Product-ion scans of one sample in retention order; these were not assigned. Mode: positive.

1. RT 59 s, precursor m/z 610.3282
Ion m/z: 610.3356 511.2603 511.2212 393.1382 355.0613 100.1124
height: 100 8 58 15 3 6

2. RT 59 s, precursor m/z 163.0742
Ion m/z: 163.0749 105.0346 102.9670 77.0401 51.0294
height: 100 52 12 65 3

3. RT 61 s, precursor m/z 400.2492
Ion m/z: 400.2471 383.2867 383.2650 327.1969 271.1547 88.1126 88.0804
height: 71 16 5 6 21 100 6

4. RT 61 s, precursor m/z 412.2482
Ion m/z: 412.2508 262.0446 100.1129 83.0856
height: 100 10 45 10

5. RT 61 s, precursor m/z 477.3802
Ion m/z: 477.3795 433.1962 127.0857 102.1282
height: 100 1 1 13

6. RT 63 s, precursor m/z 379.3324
Ion m/z: 379.3317 362.3052 319.0053 310.0530 306.2417 278.2411 275.0110 258.9698 258.9590 258.9411 214.9548 196.9554 196.9412 172.9421 154.9301 139.0830 101.1119 100.1131 88.1141 83.0929
height: 100 4 14 6 27 4 4 11 17 4 60 3 6 3 8 4 14 17 4 3

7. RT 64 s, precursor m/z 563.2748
Ion m/z: 563.2767 59.0653
height: 100 15

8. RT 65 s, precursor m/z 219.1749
Ion m/z: 219.1753 189.1294 174.1017 159.0328 158.9981 149.1017 98.9762 54.9906
height: 50 11 5 48 8 5 100 9

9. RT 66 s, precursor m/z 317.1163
Ion m/z: 317.1157 300.2611 282.2538 256.9669 98.9743
height: 100 3 15 18 3

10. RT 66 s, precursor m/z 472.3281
Ion m/z: 472.3253 343.1769 315.1817 121.0687 73.0296
height: 100 3 37 4 2

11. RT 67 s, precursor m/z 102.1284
Ion m/z: 102.1296 60.0838 60.0475 58.0673
height: 100 17 43 2

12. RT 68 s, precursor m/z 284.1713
Ion m/z: 284.1713 267.1637 267.1421 239.1480 211.1119 177.1151 151.0944 133.0834 98.9829 89.0603 73.0308
height: 81 13 57 100 7 13 14 27 12 19 20

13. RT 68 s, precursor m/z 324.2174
Ion m/z: 324.2174 279.1623 263.9842 205.0964 205.0843 181.0607 149.0233 57.0703
height: 100 60 16 6 6 8 38 3

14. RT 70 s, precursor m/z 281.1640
Ion m/z: 281.1673 239.1460 236.9325 225.1098 207.0821 205.0904 173.0378 161.0036 151.0262 150.0270 149.0219 123.0446 100.9768 98.9742
height: 42 16 12 8 9 14 10 6 100 93 92 11 35 18

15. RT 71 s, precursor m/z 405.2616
Ion m/z: 405.2640 322.2202 256.9714 256.9604 241.0224 238.9147
height: 100 7 3 26 6 6

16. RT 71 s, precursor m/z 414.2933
Ion m/z: 353.9692 353.9307 239.1297 88.1139
height: 26 39 5 100

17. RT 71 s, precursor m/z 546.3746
Ion m/z: 546.3718 529.2527 529.1909 451.1444 411.1145 411.1012 289.1454 105.0678
height: 33 11 100 12 11 7 10 5

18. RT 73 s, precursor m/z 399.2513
Ion m/z: 399.2465 381.3222 338.9673 299.1645 256.9667 216.9871 199.0747
height: 100 6 81 28 36 5 21

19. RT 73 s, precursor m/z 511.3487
Ion m/z: 511.3515 494.2148 478.3482 416.1714 390.2325 376.1483 375.1388 297.0845 119.0896 88.1151
height: 16 100 61 19 16 9 6 7 8 13

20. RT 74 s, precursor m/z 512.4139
Ion m/z: 495.3716 495.2162 479.3532 391.2415 377.1622 327.2894 327.1988 133.0892 119.0893 89.1181 88.1123
height: 8 100 66 38 27 38 22 12 8 5 13

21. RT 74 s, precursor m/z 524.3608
Ion m/z: 524.3574 406.1596 391.2335 339.2952 119.0870 101.1161 88.1149
height: 100 8 16 7 4 16 11

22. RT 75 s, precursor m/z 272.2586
Ion m/z: 272.2565 255.2251 255.1935 230.2525 212.2383 212.0812 125.0582 88.1154 87.0455 55.0558
height: 100 21 7 9 44 3 5 5 12 8

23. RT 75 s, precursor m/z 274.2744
Ion m/z: 274.2745 256.2661 239.1982 173.1247 167.9896 127.0431 88.0730
height: 100 6 5 15 1 10 2

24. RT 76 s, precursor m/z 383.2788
Ion m/z: 339.0036 322.9908 256.9620 198.9560 190.9924 172.9810 130.9336
height: 6 100 11 5 14 18 16

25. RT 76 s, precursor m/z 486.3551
Ion m/z: 486.3620 88.1201 88.1128
height: 100 64 21

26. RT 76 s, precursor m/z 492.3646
Ion m/z: 492.3595 475.2982 419.2480 419.2277 363.1813 307.1111 184.0716 166.0634
height: 88 100 38 38 64 54 37 8

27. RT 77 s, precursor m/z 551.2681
Ion m/z: 551.2611 534.2633 470.8802 119.0880
height: 48 100 44 58

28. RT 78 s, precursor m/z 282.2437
Ion m/z: 282.2427 223.1287 222.0963 219.1259 199.1409 181.0600 180.9807 172.1828 172.1700 169.1258 162.0343 162.0089 159.0297 101.9528 88.1116 87.0480 73.0304
height: 100 45 17 84 21 30 20 15 32 15 22 41 5 11 21 46 35

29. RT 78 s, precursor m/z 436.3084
Ion m/z: 436.3090 427.7906 376.2658 376.2443 375.8788 353.1981 302.1757 271.9825 149.0297 98.9750 88.1108
height: 100 17 23 3 45 3 3 3 4 5 5

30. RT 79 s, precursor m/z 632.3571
Ion m/z: 632.3569 615.4270 615.2307 615.2074 573.1841 572.1639 570.1562 498.1416 455.1146 417.0908 377.0646 119.0983 119.0850
height: 100 9 36 4 83 8 13 8 11 4 3 4 7

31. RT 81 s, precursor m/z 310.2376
Ion m/z: 293.1714 293.1272 249.1355 237.1495 181.0856 163.0821 149.0150 117.0167 107.0572 88.1129 73.0304
height: 100 14 26 87 95 43 10 77 26 69 25

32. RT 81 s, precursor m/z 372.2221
Ion m/z: 355.1049 327.2003 327.0096 177.1068 133.0858 73.0308
height: 67 32 32 40 100 5

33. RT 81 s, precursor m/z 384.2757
Ion m/z: 384.2798 367.2679 323.9864 288.9484 255.1473 255.1199 227.1242 217.9650 165.0899 121.0647 73.0305 57.0724
height: 100 8 14 7 9 96 64 14 19 10 21 20

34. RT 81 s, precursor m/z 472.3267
Ion m/z: 472.3263 427.3120 315.1825 209.1275 121.0664 73.0302
height: 100 21 14 3 6 4

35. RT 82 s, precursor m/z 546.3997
Ion m/z: 546.3994 529.3757 529.2678 529.2459 529.1923 511.2571 451.1381 426.1603 426.1409 425.1528 411.1098 409.2319 403.2360 403.2149 335.2587 291.2330 209.1153 184.0728 177.1166 165.0894 133.0838 119.0908
height: 100 37 7 3 37 3 4 2 2 2 11 3 6 2 7 10 2 3 2 3 3 2

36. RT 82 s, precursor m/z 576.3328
Ion m/z: 576.3303 531.1776 413.1080 88.1120
height: 100 21 3 16

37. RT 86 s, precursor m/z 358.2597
Ion m/z: 341.0909 309.2065 281.2063
height: 100 17 11

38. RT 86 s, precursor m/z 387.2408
Ion m/z: 327.2269 327.1844 327.0801 267.1675 267.1500 174.9901
height: 23 17 73 100 32 11

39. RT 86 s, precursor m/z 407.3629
Ion m/z: 407.3619 349.1528 347.0558 334.2883 334.2698 286.9070 282.0424 224.0671 223.0615 208.0278 207.0420 207.0290 150.0414 123.1169 81.0689
height: 100 5 14 2 13 2 9 4 2 5 6 6 3 10 1

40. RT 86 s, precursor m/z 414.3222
Ion m/z: 397.3021 397.2863 353.9294 271.1489 165.0930 102.1264 88.1125
height: 9 31 22 28 6 12 100

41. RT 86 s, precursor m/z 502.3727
Ion m/z: 502.3725 485.3470 359.2018 291.2313 165.0884 133.0846 121.0673
height: 100 45 16 7 2 3 3

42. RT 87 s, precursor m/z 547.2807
Ion m/z: 547.2850 530.3760 485.1307 427.1518 404.2305 383.1483 383.1291 89.0635 59.0704 59.0631
height: 100 36 20 5 41 13 26 2 5 10

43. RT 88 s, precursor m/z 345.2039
Ion m/z: 345.2069 328.0820 328.0128 262.9918 262.9818 252.0070 225.0678 181.0159 119.0910 104.9913 98.9852
height: 100 95 38 4 17 31 16 26 14 4 42

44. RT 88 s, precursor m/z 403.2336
Ion m/z: 342.9555 340.9784 298.9927 280.9309 280.9210 273.0991 236.9366 194.9223 185.0883 185.0717 138.9957 129.0177 111.0065
height: 61 41 57 55 18 18 51 100 67 60 78 44 46

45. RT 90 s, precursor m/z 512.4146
Ion m/z: 512.4109 327.1977 271.1526 177.1077 169.0977 133.0851 89.0632 88.1130
height: 100 29 2 4 1 8 5 2

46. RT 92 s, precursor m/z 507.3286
Ion m/z: 490.2281 370.1709 105.0720 105.0667
height: 100 12 21 6

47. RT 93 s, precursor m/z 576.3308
Ion m/z: 576.3343 462.9772 88.1152
height: 100 3 22

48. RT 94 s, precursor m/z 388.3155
Ion m/z: 371.3105 371.2514 371.2323 371.2010 328.0753 307.2355 177.1139 133.0855 129.0552 88.1084 60.0635 59.0651
height: 50 38 100 50 35 46 35 7 22 51 5 53

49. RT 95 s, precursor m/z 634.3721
Ion m/z: 634.3796 617.2139 617.1705 616.1735 574.1597 574.1310 574.1022 572.1981 572.1729 499.1623 499.1378 88.1103
height: 100 33 82 39 5 11 16 54 5 20 5 15

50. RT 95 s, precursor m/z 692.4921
Ion m/z: 692.4840 675.4691 632.1681 193.1210
height: 100 21 3 2

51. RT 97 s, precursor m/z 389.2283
Ion m/z: 389.2240 345.0100 266.9964 225.0451
height: 100 11 10 3

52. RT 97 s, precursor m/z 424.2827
Ion m/z: 407.2926 407.2552 239.1512 239.1407 155.0076 133.0818 88.1166
height: 17 100 18 13 16 10 13

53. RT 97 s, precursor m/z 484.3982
Ion m/z: 484.3971 424.1143 143.1504
height: 100 24 4

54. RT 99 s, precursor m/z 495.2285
Ion m/z: 495.2327 413.2634 374.9440 314.9099 199.0500 119.0881 119.0801
height: 100 18 9 16 10 11 5

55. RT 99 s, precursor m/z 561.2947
Ion m/z: 561.2883 59.0611
height: 100 7

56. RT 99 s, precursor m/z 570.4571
Ion m/z: 570.4540 553.4199 542.2501 431.1974 371.2322 133.0889
height: 100 3 7 8 13 7

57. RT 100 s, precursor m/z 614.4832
Ion m/z: 614.4820 597.4553 555.1688 532.3438 133.0882
height: 100 18 3 5 2

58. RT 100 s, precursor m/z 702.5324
Ion m/z: 702.5345 685.5226 685.5002 685.3403 603.2249 503.3142 425.3280 273.0255 177.1194 133.0916
height: 100 1 13 5 1 9 14 1 1 1

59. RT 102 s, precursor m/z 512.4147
Ion m/z: 512.4133 495.3938 452.1731 425.2526 327.1988 271.1481 221.1382 186.0791 185.0760 184.0738 177.1110 133.0860 127.0028 125.0002 89.0629 86.0921
height: 100 17 1 1 17 1 1 7 7 15 3 4 1 1 4 1

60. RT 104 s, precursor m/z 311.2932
Ion m/z: 311.2946 294.1619 283.1680 137.1285 135.0383 128.0594 127.0861
height: 100 26 19 18 4 38 4

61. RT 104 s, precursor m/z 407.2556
Ion m/z: 407.2511 334.2750 286.9747 286.9122 253.2589 241.0688 241.0579 214.9526 155.0069 123.1230
height: 44 100 30 33 21 10 20 19 35 29

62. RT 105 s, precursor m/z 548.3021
Ion m/z: 548.3101 548.2942 531.3371 503.2329 492.2863 489.2408 426.9426
height: 100 31 11 80 26 10 15

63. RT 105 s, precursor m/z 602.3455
Ion m/z: 602.3470 557.2967 557.2301 542.1802 542.1276 503.2565 503.2350 249.1094 119.0856 100.1153
height: 100 4 9 8 4 18 2 7 6 12

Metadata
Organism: Homo sapiens
This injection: material: subcutaneous adipose tissue; method: QTOF positive mode; treatment: one hour after acute exercise
Title: Metabolomics Workbench ST000777 - GNPS - Metabolic Adaptations to Chronic and Acute Exercise in Overweight Adults (ATX-Study) preliminary data
